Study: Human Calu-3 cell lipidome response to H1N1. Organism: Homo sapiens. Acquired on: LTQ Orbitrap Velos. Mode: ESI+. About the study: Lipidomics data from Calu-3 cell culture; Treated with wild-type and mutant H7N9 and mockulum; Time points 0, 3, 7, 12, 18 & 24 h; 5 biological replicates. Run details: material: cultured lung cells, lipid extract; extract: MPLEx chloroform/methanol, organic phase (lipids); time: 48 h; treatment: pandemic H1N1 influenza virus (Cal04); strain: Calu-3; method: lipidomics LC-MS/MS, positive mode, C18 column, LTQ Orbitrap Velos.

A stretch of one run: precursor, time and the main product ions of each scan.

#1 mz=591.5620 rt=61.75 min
111.132/90 127.101/117 133.087/58 137.089/70 140.880/300 149.174/98 151.087/182 169.107/209 177.220/124 179.112/138 207.240/62 225.246/158 253.313/521 263.300/196 265.222/344 281.282/999 295.231/190 299.065/84 307.260/62 309.191/763 310.330/130 313.192/59 314.343/65 323.328/584 327.233/57 331.294/152 345.412/111 351.263/758 352.102/83 447.531/103 475.657/94 532.462/148 535.072/206 561.501/115 574.671/183 575.279/59

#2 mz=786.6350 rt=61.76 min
184.032/999 184.951/44 727.599/323 768.648/73

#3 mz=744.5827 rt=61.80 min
184.114/999 238.196/60 378.325/51 463.216/58 474.531/54 476.380/58 480.503/210 490.289/61 504.546/67 561.616/33 589.679/61 599.587/60 684.578/204 685.508/64 696.670/40 714.190/125 716.553/80 726.559/199

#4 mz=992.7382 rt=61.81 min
330.042/105 331.017/73 388.092/207 389.087/241 389.930/96 426.092/40 428.109/37 588.516/31 617.862/39 735.654/46 783.169/58 809.723/89 810.704/86 814.863/55 822.705/45 863.822/34 893.040/55 932.697/106 933.604/999 934.647/255 946.202/46 950.584/53 973.910/75 974.815/264 975.730/69

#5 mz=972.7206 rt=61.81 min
252.265/216 264.265/999 282.275/98 384.378/40 618.610/55 630.609/215 632.625/89 648.619/56

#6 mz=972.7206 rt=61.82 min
264.248/49 384.348/32 618.647/91 630.664/999 632.655/109 648.627/911 792.790/45 810.674/332

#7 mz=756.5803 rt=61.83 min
95.084/118 97.100/54 107.084/35 109.100/85 121.100/64 123.115/53 133.099/32 135.115/53 161.130/37 175.145/31 184.070/38 266.280/72 273.254/38 294.312/56 337.269/359 339.284/149 364.256/172 365.300/607 367.316/339 390.272/53 392.287/118 393.331/999 420.318/63

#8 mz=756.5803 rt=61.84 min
337.406/81 339.325/45 364.276/999 365.290/199 367.431/81 390.262/379 392.323/722 393.331/392 418.322/167 420.358/384 615.693/71 698.656/31 738.659/340

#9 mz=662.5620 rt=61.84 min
93.069/48 95.084/131 97.099/55 100.860/33 105.069/60 107.085/49 119.084/95 121.099/41 131.083/44 133.098/42 149.095/39 157.101/37 175.146/42 185.129/41 187.789/31 189.162/51 201.002/42 203.176/267 221.926/35 264.295/34 269.223/118 287.233/117 341.300/999 361.267/144 418.678/32 443.420/34 513.829/36 581.831/50 614.772/33

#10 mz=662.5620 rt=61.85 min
269.151/42 287.191/152 341.269/973 361.227/111 627.591/201 645.549/999

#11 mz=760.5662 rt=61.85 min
184.038/999 672.027/35 743.932/51

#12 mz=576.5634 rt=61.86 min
252.265/122 264.265/999 282.275/185

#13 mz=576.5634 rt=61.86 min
191.961/141 237.271/325 255.061/80 263.225/278 303.365/451 324.164/112 333.352/376 377.304/268 492.351/105 502.577/97 558.557/999 559.402/201 567.037/127

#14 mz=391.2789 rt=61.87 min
149.057/97 209.183/59 289.278/59 294.333/999 295.260/56

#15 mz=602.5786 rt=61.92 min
95.084/116 97.100/58 109.100/61 121.100/77 123.115/33 135.115/64 149.130/41 224.234/71 236.234/714 247.238/46 252.265/115 254.244/136 264.265/999 265.249/106 282.275/175 584.569/43 602.576/104

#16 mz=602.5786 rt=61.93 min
236.260/349 247.260/58 254.315/34 264.296/298 265.288/290 321.347/62 339.406/75 529.693/92 572.677/162 584.673/999 585.648/87

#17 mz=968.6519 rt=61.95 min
262.189/287 276.206/166 311.235/148 403.482/231 404.201/215 488.364/132 532.332/176 549.838/153 600.575/132 613.631/258 614.644/215 626.720/310 637.729/146 644.689/367 646.627/141 672.753/132 680.459/189 685.542/217 708.601/145 741.551/361 768.457/216 774.589/220 797.708/199 813.872/161 816.545/149 846.525/193 851.630/186 869.730/354 881.488/193 883.945/316 909.985/512 922.807/140 933.092/787 949.906/999 950.802/639 951.704/367

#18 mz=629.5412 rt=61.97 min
95.084/71 109.100/57 117.068/41 119.084/56 121.099/74 123.115/39 131.084/69 133.099/50 135.115/59 145.099/70 147.115/60 149.130/41 159.115/77 161.130/60 171.114/38 173.130/79 175.146/67 185.130/37 187.145/75 189.161/59 199.145/49 201.161/216 203.176/67 213.160/56 215.176/193 229.192/57 285.254/37 287.233/52 295.238/203 313.248/999 331.258/101 387.284/293 389.300/72 405.294/44 611.531/51 629.541/722

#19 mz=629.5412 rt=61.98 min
201.143/60 203.132/33 215.132/125 229.170/49 262.242/31 287.311/55 295.214/168 297.287/36 313.219/586 331.318/73 341.344/63 342.311/58 343.298/54 359.326/31 361.360/37 363.348/43 369.359/65 377.279/87 387.271/666 389.295/878 537.560/86 583.537/34 611.548/999

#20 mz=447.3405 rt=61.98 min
97.936/40 149.021/999 333.973/33 349.361/301 365.399/36 385.932/38 398.665/37 399.876/40 447.334/428

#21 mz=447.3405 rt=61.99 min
165.182/999 265.032/756 279.264/532 389.278/837 429.460/546

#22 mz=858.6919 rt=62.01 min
184.006/999 185.050/39 186.072/33 464.428/38 476.446/41 492.660/75 542.919/31 566.733/55 576.438/94 592.668/65 642.401/36 673.663/124 675.733/80 697.583/48 770.860/36 771.769/42 798.689/204 799.674/196 800.849/193 802.445/77 806.761/56 815.424/49 840.304/69 840.934/196 841.730/103

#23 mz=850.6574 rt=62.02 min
184.031/999 376.383/31 490.393/61 492.375/138 508.526/93 564.227/75 672.010/49 688.731/35 695.198/84 709.487/33 717.106/96 726.620/57 727.961/57 731.715/34 736.371/32 752.817/84 768.647/46 791.708/285 792.789/41 824.868/40 832.538/30 837.941/68

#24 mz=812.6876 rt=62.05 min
184.086/402 208.062/53 530.630/32 605.694/60 627.667/170 650.753/198 689.615/34 725.592/90 752.329/34 753.658/999 773.836/84 783.680/85 804.269/51

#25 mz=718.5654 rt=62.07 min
184.033/999 377.157/34 406.347/66 478.504/80 577.763/52 624.698/41 675.505/35 700.410/38 709.383/33

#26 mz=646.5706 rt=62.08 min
161.176/34 183.161/32 189.062/87 201.069/40 248.237/38 264.186/49 269.300/77 270.145/39 272.180/47 279.096/76 287.165/206 288.241/445 308.328/33 341.325/117 342.382/243 361.380/182 362.369/145 365.240/40 479.411/61 562.598/49 572.297/58 588.674/95 603.727/68 623.268/32 627.798/41 628.627/999 629.673/99 631.107/41

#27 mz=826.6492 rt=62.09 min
184.005/999 184.959/101 186.193/108 208.091/32 362.303/72 398.867/33 486.034/48 488.220/35 530.147/39 541.523/60 544.532/49 591.797/69 684.679/31 685.866/69 732.736/57 739.416/53 766.965/292 767.682/369 787.754/126 796.977/167 801.232/85 808.426/62 809.709/90 816.722/134 817.377/82 818.565/65

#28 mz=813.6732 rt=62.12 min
184.049/999 185.035/109 755.686/35 796.738/270

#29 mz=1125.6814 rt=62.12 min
489.191/32 590.516/32 899.522/115 955.488/999 1011.644/973 1067.169/31 1067.808/166 1107.995/55

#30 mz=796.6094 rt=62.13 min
616.640/220 618.651/47 634.603/116 737.623/999

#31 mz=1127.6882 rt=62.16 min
781.679/33 844.221/32 900.579/182 901.486/272 934.170/32 955.632/85 956.585/141 957.647/639 1012.199/195 1013.478/999 1067.695/77 1068.698/65 1069.599/386 1070.228/83 1110.062/59

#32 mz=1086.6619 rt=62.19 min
453.204/38 498.497/157 603.534/42 637.632/39 639.593/37 641.726/74 645.906/65 706.726/53 732.519/90 770.944/69 781.085/51 804.454/117 814.217/50 881.806/57 903.581/80 917.844/66 957.577/38 999.166/72 1013.899/41 1026.994/132 1044.891/31 1048.840/99 1065.871/170 1069.175/743 1069.848/999

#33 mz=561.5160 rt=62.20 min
91.053/53 93.069/110 95.084/769 97.100/999 99.116/98 107.084/140 108.146/36 109.100/596 111.115/427 113.130/51 119.084/85 121.099/364 123.115/441 127.115/44 133.099/124 135.115/251 137.095/46 137.130/225 147.115/105 149.130/166 151.146/97 161.130/99 163.146/175 175.147/79 177.162/57 219.205/60 245.223/177 263.233/499 266.280/291 279.264/103 312.322/315 313.324/68 321.275/113 508.888/36 561.519/629

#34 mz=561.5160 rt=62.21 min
123.095/196 191.132/168 239.225/386 241.222/325 279.134/999 324.936/163 328.268/95 469.575/245 501.478/403 519.542/250 533.447/300 543.184/962 543.797/241

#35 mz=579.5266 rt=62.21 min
93.069/30 95.084/216 97.100/136 107.084/31 109.100/135 111.115/59 121.099/59 123.115/88 135.115/58 137.130/39 149.130/30 184.071/42 266.280/999 267.284/502 284.290/65 285.293/34 296.290/133 309.321/33 310.306/140 312.321/299 313.325/165 560.569/69 561.572/137

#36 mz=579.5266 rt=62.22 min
125.164/169 194.133/217 208.111/199 239.198/468 249.108/321 253.170/202 309.175/172 322.384/485 339.268/298 402.233/184 520.542/309 549.404/999 560.611/108 564.731/127

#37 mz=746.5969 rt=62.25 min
184.018/999 184.978/35 479.428/38 649.656/34 723.197/52 727.763/66 746.607/120

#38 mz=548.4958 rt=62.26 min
107.048/999 149.057/571 163.109/91 205.116/40

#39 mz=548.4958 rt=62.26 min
419.429/54 475.394/999 531.313/292

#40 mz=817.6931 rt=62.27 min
183.991/999 185.041/209 186.037/66 758.674/63 799.693/128
